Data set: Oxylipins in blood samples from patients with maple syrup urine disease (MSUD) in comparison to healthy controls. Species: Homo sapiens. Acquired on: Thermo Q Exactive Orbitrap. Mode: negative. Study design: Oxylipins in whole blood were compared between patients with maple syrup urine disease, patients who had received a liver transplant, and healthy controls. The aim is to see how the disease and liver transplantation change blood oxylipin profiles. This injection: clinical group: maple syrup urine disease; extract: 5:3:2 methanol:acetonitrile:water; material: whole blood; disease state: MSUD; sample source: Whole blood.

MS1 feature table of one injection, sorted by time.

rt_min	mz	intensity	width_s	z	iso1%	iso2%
0.38	172.051	1.2e5	13	-	-	-
0.38	177.041	1.2e5	12	-	-	-
0.38	199.062	1.0e5	12	-	-	-
0.38	242.105	9.6e4	12	-	-	-
0.38	229.084	8.6e4	14	-	-	-
0.38	159.030	8.0e4	12	-	-	-
0.38	210.078	7.6e4	9	-	-	-
0.38	211.083	7.3e4	11	-	-	-
0.38	186.067	6.8e4	10	-	-	-
0.38	188.046	6.1e4	3	-	-	-
0.38	259.095	6.1e4	4	-	-	-
0.38	130.013	5.1e4	3	-	-	-
0.39	176.046	2.1e5	13	-	-	-
0.39	246.100	1.2e5	12	-	-	-
0.39	249.099	1.1e5	16	-	-	-
0.39	176.057	9.5e4	12	-	-	-
0.39	244.084	9.8e4	11	-	-	-
0.39	144.029	6.8e4	10	-	-	-
0.40	204.089	1.5e5	17	-	-	-
0.40	213.078	9.2e4	12	-	-	-
0.40	254.917	5.8e4	3	-	-	-
0.40	332.927	5.1e4	2	-	-	-
0.41	238.083	7.0e4	11	-	-	-
0.41	198.051	7.0e4	3	-	-	-
0.41	183.067	8.9e4	13	-	-	-
0.41	169.051	7.7e4	11	-	-	-
0.41	246.886	7.3e4	6	-	-	-
0.41	267.110	6.9e4	5	-	-	-
0.41	342.000	6.4e4	7	-	-	-
0.41	217.961	6.3e4	9	-	-	-
0.41	216.918	6.1e4	2	-	-	-
0.41	293.126	5.9e4	7	-	-	-
0.41	253.094	5.7e4	8	-	-	-
0.42	115.029	9.5e4	13	-	-	-
0.42	276.110	7.3e4	10	-	-	-
0.43	275.115	7.2e4	11	-	-	-
0.43	200.067	7.2e4	12	-	-	-
0.43	106.043	7.1e4	4	-	-	-
0.43	241.084	7.0e4	9	-	-	-
0.43	146.982	6.5e4	6	-	-	-
0.43	104.952	6.3e4	7	-	-	-
0.43	171.040	6.2e4	9	-	-	-
0.43	152.917	5.3e4	2	-	-	-
0.44	206.057	6.8e4	6	-	-	-
0.44	279.110	6.0e4	9	-	-	-
0.45	155.990	7.8e4	11	-	-	-
0.45	123.066	7.7e4	26	-	-	-
0.45	384.901	7.2e4	6	-	-	-
0.45	200.880	6.1e4	3	-	-	-
0.46	187.072	1.4e5	35	-	-	-
0.46	199.072	1.3e5	27	-	-	-
0.46	140.058	7.9e4	5	-	-	-
0.46	611.145	7.3e4	4	-	-	-
0.46	149.082	7.2e4	11	-	-	-
0.46	101.034	7.1e4	7	-	-	-
0.46	225.089	7.1e4	13	-	-	-
0.46	124.058	6.4e4	22	-	-	-
0.46	222.933	6.4e4	6	-	-	-
0.46	191.947	6.2e4	7	-	-	-
0.46	156.085	6.1e4	5	-	-	-
0.46	154.897	5.8e4	4	-	-	-
0.46	129.045	5.6e4	5	-	-	-
0.46	227.094	5.6e4	3	-	-	-
0.46	202.108	5.4e4	2	-	-	-
0.46	231.088	1.1e5	16	-	-	-
0.46	139.061	1.0e5	14	-	-	-
0.46	159.077	6.3e4	5	-	-	-
0.46	128.045	6.3e4	11	-	-	-
0.46	122.043	6.1e4	3	-	-	-
0.46	268.130	6.0e4	3	-	-	-
0.46	210.124	5.9e4	3	-	-	-
0.46	192.088	5.7e4	2	-	-	-
0.46	125.054	5.7e4	8	-	-	-
0.46	128.053	5.3e4	3	-	-	-
0.47	252.099	8.6e4	17	-	-	-
0.47	248.115	8.4e4	20	-	-	-
0.47	200.057	8.1e4	11	-	-	-
0.47	261.136	7.5e4	8	-	-	-
0.47	265.131	7.2e4	9	-	-	-
0.47	290.126	6.9e4	13	-	-	-
0.47	170.081	6.9e4	6	-	-	-
0.47	239.115	6.2e4	3	-	-	-
0.47	267.110	6.0e4	2	-	-	-
0.47	243.125	6.0e4	3	-	-	-
0.47	122.060	6.0e4	5	-	-	-
0.48	260.115	1.0e5	23	-	-	-
0.48	255.100	7.2e4	1	-	-	-
0.48	150.055	6.7e4	6	-	-	-
0.48	339.992	6.0e4	2	-	-	-
0.48	152.071	7.2e4	5	-	-	-
0.48	257.115	6.5e4	15	-	-	-
0.48	236.140	6.4e4	3	-	-	-
0.48	184.108	5.9e4	2	-	-	-
0.49	181.072	1.4e5	14	-	-	-
0.49	226.083	9.7e4	14	-	-	-
0.49	274.131	9.4e4	20	-	-	-
0.49	103.013	9.3e4	16	-	-	-
0.49	114.935	7.7e4	6	-	-	-
0.49	234.088	7.7e4	6	-	-	-
0.49	272.116	7.1e4	6	-	-	-
